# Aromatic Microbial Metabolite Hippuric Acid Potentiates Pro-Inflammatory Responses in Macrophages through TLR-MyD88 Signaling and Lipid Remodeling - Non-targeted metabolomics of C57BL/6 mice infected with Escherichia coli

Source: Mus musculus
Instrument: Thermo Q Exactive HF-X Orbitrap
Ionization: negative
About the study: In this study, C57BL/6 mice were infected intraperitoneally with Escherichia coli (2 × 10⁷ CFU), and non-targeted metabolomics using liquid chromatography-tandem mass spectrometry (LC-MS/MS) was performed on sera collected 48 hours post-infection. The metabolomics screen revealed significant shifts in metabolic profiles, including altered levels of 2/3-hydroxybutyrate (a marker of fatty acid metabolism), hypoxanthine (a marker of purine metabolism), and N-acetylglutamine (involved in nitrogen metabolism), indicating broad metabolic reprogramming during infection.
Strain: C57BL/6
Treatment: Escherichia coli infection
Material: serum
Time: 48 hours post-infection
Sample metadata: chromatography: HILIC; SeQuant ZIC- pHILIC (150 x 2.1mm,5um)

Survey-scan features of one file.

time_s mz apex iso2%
620 101.0607 1.8e6 -
620 216.9285 1.5e6 -
620 135.0186 6.2e5 -
621 439.0191 1.2e6 4
621 136.0331 8.7e5 -
621 304.9916 4.6e5 -
621 422.0263 2.2e5 -
622 423.0227 8.0e5 -
622 306.9401 4.2e5 -
622 426.9143 3.5e5 -
622 415.0367 3.0e5 -
623 351.0571 1.3e6 -
623 289.0332 1.2e6 -
623 178.8843 5.8e5 -
624 328.9374 7.4e5 -
624 346.9479 3.6e5 -
624 304.9822 2.6e5 -
626 91.0221 3.4e6 -
626 87.0452 1.4e6 -
626 152.9863 9.5e5 -
626 76.9701 5.0e5 -
627 156.9461 1.3e6 -
627 116.9285 1.3e6 -
627 354.8387 2.5e5 -
627 390.9551 2.1e5 -
629 76.9701 5.1e5 -
630 101.0608 1.9e6 -
630 336.8879 2.3e5 -
631 143.1077 2.3e6 -
631 274.8725 1.4e6 -
631 394.8465 6.0e5 -
631 356.8618 3.4e5 -
631 289.1156 3.2e5 -
631 255.9130 2.7e5 -
631 454.8390 2.3e5 -
632 314.8804 1.9e6 -
632 216.9286 1.3e6 -
632 296.8696 4.1e5 -
632 374.8470 3.6e5 -
632 332.8908 2.2e5 -
636 138.0196 3.3e6 -
636 174.9471 3.2e6 -
636 194.9060 3.2e6 -
636 84.0091 3.2e6 -
636 133.0143 2.5e6 -
636 101.0608 1.8e6 -
636 116.9285 1.6e6 -
636 89.0245 7.6e5 -
637 175.0361 1.2e6 -
637 234.9139 8.7e5 -
637 75.0087 6.2e5 -
637 132.0302 5.3e5 -
637 352.8498 3.2e5 -
637 118.9515 2.7e5 -
637 265.1480 2.1e5 -
638 252.9245 1.3e6 -
638 312.8913 5.8e5 -
638 330.9019 3.8e5 16
638 554.1369 2.6e5 -
639 191.0199 1.5e6 -
639 207.0148 1.4e6 -
639 73.0295 9.2e5 -
642 121.0295 1.6e6 -
642 156.9461 1.4e6 -
642 558.0651 2.6e5 -
643 356.9996 1.7e6 -
643 416.9665 7.5e5 -
643 358.9479 4.4e5 -
644 78.9591 3.6e6 -
644 84.0091 3.0e6 -
644 337.0000 7.4e5 -
644 519.0526 6.4e5 -
644 378.9815 5.8e5 -
644 434.9866 4.3e5 -
644 275.0887 3.5e5 -
644 199.0013 2.6e5 -
646 116.9285 2.4e6 -
646 165.0405 1.7e6 -
646 445.0157 5.4e5 -
646 393.0079 4.1e5 -
647 191.0198 2.7e6 -
647 262.9631 2.5e6 3
647 143.1077 2.3e6 -
647 342.9294 5.0e5 -
647 259.0137 3.9e5 -
647 166.9751 2.2e5 -
648 166.0543 1.4e6 -
648 390.9817 5.5e5 -
648 205.0353 5.3e5 -
648 216.9813 3.4e5 -
648 312.0078 3.4e5 -
650 165.0405 2.1e6 -
650 313.0042 1.3e6 3
650 172.9579 4.2e5 -
651 101.0607 1.9e6 -
651 76.9700 5.1e5 -
651 303.0835 5.1e5 -
651 168.9812 4.7e5 -
651 236.0235 3.8e5 -
651 285.0730 2.1e5 -
652 165.0404 2.0e6 -
652 226.9420 1.6e6 -
652 250.0392 2.6e5 -
653 205.0354 9.1e5 -
653 195.9058 7.6e5 -
653 272.8834 7.3e5 -
654 78.9591 3.4e6 -
654 84.0091 3.2e6 -
654 282.9626 6.9e5 -
654 340.9404 6.7e5 -
654 146.0458 4.2e5 -
654 324.9189 3.5e5 -
654 117.9286 3.4e5 -
654 96.9773 3.2e5 -
654 304.9446 2.5e5 -
654 192.9114 2.4e5 -
654 190.0358 2.3e5 -
655 370.9787 3.0e6 3
655 226.9420 2.6e6 3
655 284.9110 1.8e6 -
655 366.9368 7.3e5 11
655 288.9595 6.2e5 -
655 394.9243 5.8e5 -
655 306.9083 5.0e5 -
655 206.9676 4.1e5 -
655 244.9525 3.5e5 -
655 444.9143 2.2e5 -
655 365.9404 2.1e5 -
656 116.9285 3.3e6 -
656 611.1456 3.2e6 7
656 156.9461 2.6e6 -
656 667.0658 2.4e6 43
656 143.1077 2.2e6 -
656 135.0299 1.7e6 -
656 305.0688 1.0e6 -
656 334.0265 2.9e5 -
656 105.0193 2.4e5 -
657 219.1755 3.4e6 -
657 138.0196 3.3e6 -
657 157.1234 1.9e6 -
657 165.0405 1.4e6 -
657 289.0679 7.3e5 -
657 333.0288 5.9e5 -
657 173.0090 4.0e5 -
657 475.0610 2.5e5 -
657 271.0573 2.5e5 -
659 86.9747 4.6e5 -
659 294.9155 3.8e5 -
660 314.8899 7.4e5 -
660 384.8954 3.3e5 -
660 395.0233 2.8e5 -
661 360.9498 3.1e6 -
661 234.9235 1.7e6 -
661 129.0192 1.2e6 -
661 196.9385 1.1e6 -
661 214.9367 9.8e5 -
661 272.9336 7.3e5 -
661 252.9341 5.4e5 -
662 274.8821 2.4e6 -
662 392.8771 1.3e6 -
662 138.9706 1.0e6 -
662 372.9025 8.8e5 -
662 282.9531 8.5e5 -
662 377.0128 6.4e5 -
662 374.8664 6.3e5 -
662 274.1410 6.3e5 -
662 448.8978 3.6e5 -
662 275.8820 2.1e5 -
663 138.0195 3.2e6 -
663 351.0570 2.3e6 -
663 121.0294 1.8e6 -
663 726.7955 1.8e6 -
663 94.9903 1.8e6 -
663 87.0451 1.6e6 -
663 174.9518 1.0e6 -
663 548.8670 7.7e5 -
663 372.8903 7.6e5 -
663 246.9918 7.1e5 -
663 550.8311 6.2e5 -
663 358.9067 6.0e5 -
663 534.8709 3.0e5 -
664 88.9880 3.6e6 -
664 351.9242 5.2e5 -
664 352.9249 4.6e5 -
664 105.9359 2.7e5 -
665 84.0091 3.5e6 -
665 138.9706 2.7e6 -
665 87.0087 1.0e6 -
665 174.9391 3.1e5 -
665 174.9438 2.7e5 -
665 74.9937 2.6e5 -
666 91.0220 3.8e6 -
666 101.0607 1.9e6 -
666 366.9837 1.6e6 -
666 191.0278 4.9e5 -
666 548.8545 4.4e5 -
666 98.9667 3.6e5 -
666 528.8891 2.9e5 -
666 790.8326 2.4e5 -
666 194.0272 2.2e5 -
668 219.1754 4.0e6 -
668 85.0295 3.2e6 -
668 214.9367 2.6e6 15
668 94.9903 2.4e6 -
668 147.0298 7.5e5 -
668 247.0572 7.4e5 -
668 406.8404 6.4e5 -
668 202.9497 4.9e5 -
668 229.0466 3.5e5 -
668 388.9534 3.5e5 -
668 130.0225 3.2e5 -
668 236.9349 2.9e5 -
668 106.9646 2.7e5 -
669 246.9394 2.7e6 32
669 422.9038 1.2e6 -
669 424.8992 6.0e5 -
669 230.9997 5.8e5 -
669 106.9284 4.8e5 -
669 582.8050 3.2e5 47
669 191.7908 2.5e5 -
669 190.2533 2.4e5 -
669 408.8358 2.4e5 -
669 758.7691 2.3e5 -
669 92.9289 2.2e5 -
669 247.9374 2.2e5 -
670 196.9232 2.9e6 -
670 359.0022 1.5e6 -
670 87.0087 1.5e6 -
670 212.9891 8.3e5 15
670 234.9394 7.3e5 -
670 131.9712 7.0e5 -
670 112.0120 6.9e5 -
670 90.9335 5.3e5 -
670 160.9390 4.1e5 -
670 89.9257 3.3e5 -
670 217.0161 3.3e5 -
670 174.9649 2.3e5 -
671 191.0157 2.0e6 -
671 191.0146 2.0e6 -
671 191.0129 5.6e5 -
671 191.0352 4.6e5 -
671 403.8323 4.3e5 -
671 342.9390 4.3e5 -
671 294.9059 4.1e5 -
671 132.9690 3.9e5 -
671 174.9696 3.5e5 -
671 191.0116 3.2e5 -
671 151.0400 2.8e5 -
671 191.0040 2.6e5 -
671 174.9485 2.5e5 -
671 346.9023 2.5e5 -
671 254.8808 2.3e5 -
671 154.9986 2.2e5 -
671 108.9238 2.2e5 -
671 158.9253 2.1e5 -
672 84.0091 3.7e6 -
672 176.9263 7.7e5 -
672 190.9977 4.7e5 -
672 95.0062 4.4e5 -
672 193.0262 3.9e5 -
672 344.9069 3.6e5 -
672 138.9355 2.4e5 -
672 266.9004 2.2e5 -
673 624.8528 4.1e5 -
673 174.9371 4.1e5 -
673 157.9493 4.0e5 -
673 394.8372 3.3e5 -
673 370.8914 2.8e5 -
673 68.2319 2.2e5 -
673 96.6826 2.2e5 -
673 97.2386 2.1e5 -
674 93.0345 4.0e6 -
674 91.0220 3.4e6 -
674 448.8883 1.8e6 -
674 97.9593 1.1e6 -
674 294.8934 3.4e5 -
674 294.9934 2.9e5 -
674 290.9830 2.9e5 -
674 118.9419 2.6e5 -
674 198.9191 2.5e5 -
675 79.9573 4.6e5 -
675 216.9093 3.5e5 -
675 470.8573 2.4e5 -
675 470.8699 2.2e5 -
677 176.9168 1.6e6 -
677 195.9267 1.5e6 -
677 174.9661 2.3e5 -
678 94.9903 2.3e6 -
678 174.9379 5.6e5 -
678 249.8848 3.2e5 -
679 191.0152 6.1e5 -
679 275.0174 5.9e5 -
679 314.8803 2.8e5 -
680 96.9693 3.0e6 -
680 143.1076 2.4e6 -
681 196.8852 3.8e5 -
682 138.0196 3.7e6 -
683 73.0294 1.1e6 -
683 87.0087 4.3e5 -
684 219.1754 3.7e6 -
686 176.9607 2.0e6 -
687 84.0091 3.7e6 -
687 96.9696 3.1e6 -
687 174.9753 4.1e5 -
687 174.9711 2.5e5 -
688 154.9656 9.4e5 -
689 219.1754 3.8e6 -
690 91.0220 3.6e6 -
690 143.1076 2.5e6 -
690 89.0244 8.7e5 -
690 248.8870 3.4e5 -
690 156.9499 2.9e5 -
691 205.0353 6.1e5 -
691 790.8324 2.3e5 -
692 115.0763 2.0e6 -
692 200.9531 4.1e5 -
692 902.7594 2.4e5 -
693 96.9601 3.4e6 -
693 143.1077 2.5e6 -
693 878.8148 3.9e5 -
695 94.9903 1.4e6 -
695 174.9384 3.8e5 -
696 726.7956 2.3e6 7
696 176.9607 1.9e6 -
696 612.7587 3.7e5 31
696 105.0556 2.4e5 -
696 87.7320 2.4e5 -
697 121.0294 1.8e6 -
697 351.9242 8.0e5 -
697 448.8979 3.3e5 -
697 305.8755 2.9e5 -
698 724.8330 2.8e5 -
699 143.1077 2.3e6 -
699 173.0093 1.6e6 -
699 702.8500 7.7e5 -
700 111.0087 2.1e6 -
700 191.0150 4.7e5 -
701 96.9696 2.6e6 -
701 87.0451 1.4e6 -
701 73.0294 1.1e6 -
702 117.0192 6.4e5 -
702 400.4621 3.2e5 -
702 174.9770 2.7e5 -
704 173.0092 2.3e6 -
704 231.9921 7.3e5 -
704 191.0151 6.3e5 -
704 154.9986 3.7e5 -
705 176.9607 1.7e6 -
705 191.0157 5.6e5 -
705 601.1976 4.6e5 -
705 386.0335 4.4e5 -
705 166.0511 2.5e5 -
706 84.0091 3.8e6 -
706 326.8455 6.1e5 -
706 174.9751 4.0e5 -
706 534.8709 3.3e5 -
708 121.0294 1.8e6 -
708 344.3195 8.8e5 -
708 343.3217 2.6e5 -
709 246.9918 2.9e6 6
709 115.0764 1.9e6 -
710 232.9761 3.0e6 -
710 143.1077 2.6e6 -
711 343.8211 3.2e5 -
713 93.0345 3.9e6 -
713 153.0193 8.4e5 -
714 94.9903 1.2e6 -
714 233.9795 2.5e5 -
715 174.9524 1.0e6 -
715 352.9250 8.1e5 -
715 358.9067 7.7e5 -
715 357.9102 2.1e5 -
716 162.8934 6.0e5 -
716 478.8006 3.2e5 -
716 147.0298 2.9e5 -
716 472.8018 2.1e5 -
717 159.8939 3.7e5 -
717 360.9498 3.1e5 -
717 164.8954 2.6e5 -
717 161.8940 2.1e5 -
718 129.0193 5.7e5 -
718 160.8927 3.9e5 -
719 219.1755 3.9e6 -
719 73.0295 9.6e5 -
719 85.0295 4.5e5 -
719 158.8930 2.2e5 -
720 375.0504 4.0e5 -
723 91.0221 3.4e6 -
723 350.9079 2.3e5 -
724 219.1755 4.1e6 -
724 116.9285 1.2e6 -
724 174.9611 8.6e5 -
725 121.0294 1.9e6 -
725 101.0608 1.8e6 -
725 174.9531 9.9e5 -
726 174.9525 1.1e6 -
726 178.8843 2.1e5 -
727 87.0451 1.2e6 -
729 121.0295 1.8e6 -
731 91.0221 3.3e6 -
